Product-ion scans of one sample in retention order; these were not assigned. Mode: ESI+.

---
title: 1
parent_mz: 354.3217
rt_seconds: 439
MZ: [99.066,202.165,233.063,243.210,260.194,312.946,313.236,313.275,314.297,315.289,324.980,331.241,331.303,331.395,332.286,332.322,333.307,335.309,335.833,349.250,349.317,350.317,351.101,352.108,352.185]
h: [18,19,19,11,10,10,15,6,30,16,10,16,100,16,21,17,28,15,9,15,11,23,9,14,16]

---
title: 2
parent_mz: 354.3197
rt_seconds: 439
MZ: [127.095,131.088,132.095,222.006,226.912,229.003,231.183,233.040,233.085,253.284,278.012,289.277,313.304,313.918,314.059,331.304,332.209,332.292,332.336,333.898,334.183,349.325,352.219]
h: [14,19,18,8,10,14,19,8,10,25,10,11,12,7,4,100,12,30,11,12,6,21,10]

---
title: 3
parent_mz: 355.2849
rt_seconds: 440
MZ: [95.018,131.091,159.973,221.127,222.055,251.277,269.072,313.297,314.766,315.204,321.310,331.218,331.271,331.302,332.306,333.301,333.365,353.166,353.190,353.261,355.281]
h: [17,25,16,14,17,22,12,24,7,17,12,9,44,84,10,17,9,9,9,33,100]

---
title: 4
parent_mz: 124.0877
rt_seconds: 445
MZ: [124.074,124.090]
h: [29,100]

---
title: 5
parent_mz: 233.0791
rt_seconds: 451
MZ: [232.965,232.996,233.044,233.080]
h: [4,2,17,100]

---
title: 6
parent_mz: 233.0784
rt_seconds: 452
MZ: [121.104,233.075]
h: [8,100]

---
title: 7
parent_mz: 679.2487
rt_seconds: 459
MZ: [337.104,338.108,365.057,365.135,366.071,366.142,367.128]
h: [48,10,4,100,3,20,3]

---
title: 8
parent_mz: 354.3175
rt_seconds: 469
MZ: [97.100,113.007,117.072,147.074,147.094,200.947,216.847,216.910,223.054,228.990,230.134,253.292,285.068,293.251,295.281,308.870,313.277,314.270,331.301,332.211,332.303,335.230,349.273,349.317,351.247,354.313]
h: [6,8,10,12,16,4,6,9,3,13,10,5,7,5,14,9,8,8,100,5,36,9,12,16,3,75]

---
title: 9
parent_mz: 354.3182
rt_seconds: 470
MZ: [75.021,94.999,113.080,117.069,131.089,135.085,136.082,147.082,253.280,254.294,286.076,293.229,313.248,313.278,314.269,331.118,331.226,331.300,332.271,332.305,333.312,349.244,349.301,349.323,351.316,352.214,352.377,354.318]
h: [6,7,7,8,10,14,5,7,6,3,2,5,7,3,6,6,4,100,8,20,6,4,9,9,5,7,6,95]

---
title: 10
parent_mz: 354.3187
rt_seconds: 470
MZ: [113.075,117.069,121.054,131.088,202.787,216.924,224.964,230.138,233.066,245.229,259.107,261.227,263.893,295.289,301.256,313.291,314.294,315.290,331.233,331.309,332.307,333.304,335.188,335.226,349.315,350.294,350.723,354.316]
h: [10,10,10,10,21,9,5,12,9,19,9,8,10,6,12,12,21,10,15,84,30,4,17,9,26,8,5,100]

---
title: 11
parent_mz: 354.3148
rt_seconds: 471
MZ: [93.029,111.087,127.149,129.070,135.084,158.962,169.043,181.125,217.075,218.963,222.051,238.197,245.231,313.251,313.297,314.290,331.219,331.304,332.256,332.301,333.276,349.309,351.333,352.148]
h: [13,11,12,19,9,6,12,9,5,10,8,7,7,12,31,9,18,100,9,36,17,20,2,4]

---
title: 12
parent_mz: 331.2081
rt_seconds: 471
MZ: [149.061,150.063,165.089,207.127,208.030,315.111]
h: [100,17,10,19,6,22]

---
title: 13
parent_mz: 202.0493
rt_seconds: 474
MZ: [185.111,202.049]
h: [15,100]

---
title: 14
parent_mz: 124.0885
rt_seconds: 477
MZ: [123.093,123.965,124.028,124.088]
h: [5,12,5,100]

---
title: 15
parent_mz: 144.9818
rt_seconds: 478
MZ: [80.885,103.953,121.934,121.966,122.930,122.971,131.959,144.980]
h: [8,19,12,100,12,9,32,98]

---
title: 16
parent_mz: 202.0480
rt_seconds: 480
MZ: [156.137,183.097,202.050]
h: [5,24,100]

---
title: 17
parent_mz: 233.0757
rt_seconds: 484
MZ: [174.998]
h: [100]

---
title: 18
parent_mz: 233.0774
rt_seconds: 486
MZ: [192.103,233.081]
h: [7,100]

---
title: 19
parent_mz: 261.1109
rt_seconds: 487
MZ: [161.687,189.134]
h: [100,71]

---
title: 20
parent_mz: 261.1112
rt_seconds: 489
MZ: [260.529,261.025,261.059,261.109]
h: [3,8,21,100]

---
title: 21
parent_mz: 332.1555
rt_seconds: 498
MZ: [105.025,149.027,149.061,150.068,249.862,277.149]
h: [8,12,100,20,9,8]

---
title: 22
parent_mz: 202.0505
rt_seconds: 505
MZ: [141.937,177.953]
h: [100,50]

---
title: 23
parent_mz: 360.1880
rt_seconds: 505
MZ: [163.006,163.045,163.077,164.082,164.793,226.914,324.786]
h: [12,25,100,19,7,5,13]

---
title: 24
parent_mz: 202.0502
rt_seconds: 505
MZ: [200.959,200.980,201.152,201.988,202.018,202.049,202.174]
h: [16,5,13,14,37,100,12]

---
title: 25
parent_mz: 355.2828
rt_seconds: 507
MZ: [95.024,135.078,242.844,317.197,331.289,355.282]
h: [13,7,7,9,10,100]

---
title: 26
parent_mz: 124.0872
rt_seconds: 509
MZ: [123.091,123.922,123.970,124.028,124.041,124.086]
h: [2,2,6,3,6,100]

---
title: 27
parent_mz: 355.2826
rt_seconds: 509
MZ: [113.078,215.064,230.105,259.090,331.246,350.132,353.238,355.281]
h: [12,5,12,14,13,4,13,100]

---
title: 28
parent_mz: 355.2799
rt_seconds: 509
MZ: [135.005,217.066,331.301,332.308,335.174,353.221,353.276,355.280]
h: [11,10,14,9,5,11,9,100]

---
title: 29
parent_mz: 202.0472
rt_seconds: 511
MZ: [200.969,201.086,201.115,202.048,202.168]
h: [12,5,9,100,11]

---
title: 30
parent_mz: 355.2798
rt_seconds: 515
MZ: [209.159,212.081,217.076,234.088,252.852,255.045,332.887,353.087,353.182,353.258,355.283]
h: [6,9,6,7,13,6,6,10,6,11,100]

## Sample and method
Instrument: maXis
Run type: blank
Method: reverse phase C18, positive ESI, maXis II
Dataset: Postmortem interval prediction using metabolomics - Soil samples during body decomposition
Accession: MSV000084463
